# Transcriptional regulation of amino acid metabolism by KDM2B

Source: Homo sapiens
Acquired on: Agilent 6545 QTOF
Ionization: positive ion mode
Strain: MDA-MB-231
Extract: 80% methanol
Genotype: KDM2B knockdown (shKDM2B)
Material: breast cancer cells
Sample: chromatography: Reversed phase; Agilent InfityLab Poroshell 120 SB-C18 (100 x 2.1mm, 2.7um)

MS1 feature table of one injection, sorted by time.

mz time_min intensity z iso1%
619.7112 9.01 3.0e5 1 23
620.3133 9.01 2.8e5 - -
503.2622 9.01 2.5e5 - -
503.0613 9.01 2.4e5 - -
664.3464 9.01 2.0e5 2 77
797.8038 9.01 1.7e5 - -
996.7505 9.01 1.7e5 - -
774.3855 9.03 5.7e5 2 134
364.2326 9.03 2.9e5 1 20
651.0023 9.03 2.1e5 3 111
778.6363 9.03 2.1e5 2 47
797.4009 9.03 1.8e5 - -
1032.1790 9.03 1.7e5 3 174
107.0524 9.04 4.5e5 - -
336.2011 9.04 3.5e5 1 16
121.0679 9.04 2.6e5 - -
274.1639 9.04 2.1e5 - -
381.1103 9.05 2.9e5 1 25
334.1855 9.07 5.1e5 1 16
362.2170 9.07 4.0e5 - -
536.3090 9.07 3.5e5 1 32
204.1015 9.08 3.2e5 - -
369.2335 9.08 1.8e5 - -
94.0654 9.08 1.7e5 - -
387.2594 9.08 1.7e5 - -
89.0794 9.10 2.6e5 - -
528.7354 9.10 2.3e5 2 58
714.3241 9.11 2.2e5 2 87
699.3565 9.12 5.0e5 2 74
466.5737 9.12 4.9e5 3 71
575.1286 9.12 4.5e5 1 26
209.2006 9.12 2.3e5 1 17
722.8360 9.12 1.9e5 2 75
324.2014 9.12 1.9e5 - -
333.2068 9.12 1.8e5 - -
291.1158 9.13 1.1e6 - -
582.6545 9.13 4.1e5 3 99
352.2319 9.13 3.2e5 1 18
236.1489 9.13 1.8e5 - -
360.2004 9.13 1.8e5 - -
